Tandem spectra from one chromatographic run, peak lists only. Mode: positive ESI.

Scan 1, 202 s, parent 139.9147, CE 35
strong (>30%): 69.034 88.985 105.675 113.291

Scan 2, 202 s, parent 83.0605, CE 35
strong (>30%): 83.061
medium (5-30%): 62.625

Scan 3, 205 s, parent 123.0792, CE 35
strong (>30%): 80.050 82.053
medium (5-30%): 96.045

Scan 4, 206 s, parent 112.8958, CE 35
strong (>30%): 112.896
medium (5-30%): 87.035 90.024 95.024

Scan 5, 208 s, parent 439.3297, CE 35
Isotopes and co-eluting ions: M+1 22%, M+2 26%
strong (>30%): 202.181
medium (5-30%): 102.092
weak (<5%): 62.060 307.045

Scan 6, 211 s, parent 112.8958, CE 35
strong (>30%): 112.896
medium (5-30%): 60.934 70.065 84.081

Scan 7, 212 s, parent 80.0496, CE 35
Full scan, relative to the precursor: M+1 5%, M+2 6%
strong (>30%): 80.050
medium (5-30%): 53.039

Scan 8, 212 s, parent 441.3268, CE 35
strong (>30%): 102.092 202.181 307.045
medium (5-30%): 79.898 114.893 144.890 182.885 240.781 291.024

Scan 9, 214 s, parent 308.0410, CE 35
strong (>30%): 57.034 59.049 84.933 86.998 157.122 175.002 176.006 224.263
medium (5-30%): 67.967 115.131 134.861 134.989 157.170 275.020

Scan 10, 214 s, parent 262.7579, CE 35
strong (>30%): 112.896 114.893
medium (5-30%): 53.900 59.049 84.100 149.972 149.994 236.198

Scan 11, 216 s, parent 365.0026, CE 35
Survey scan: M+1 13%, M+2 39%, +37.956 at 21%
strong (>30%): 96.922 307.046
medium (5-30%): 61.897 65.013 159.028 172.143 259.118 291.919 329.028

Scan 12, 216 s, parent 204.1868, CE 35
strong (>30%): 102.092 106.941 125.896 149.988 150.000 204.186
medium (5-30%): 87.080 91.108 106.882 136.107

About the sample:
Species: Vibrio cholerae
MS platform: Thermo Fusion Orbitrap
Material: bacterial cells
Strain: N16961 background
Genotype: wild type
Method: hilic pos
Run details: sample source: Bacterial origin
Title: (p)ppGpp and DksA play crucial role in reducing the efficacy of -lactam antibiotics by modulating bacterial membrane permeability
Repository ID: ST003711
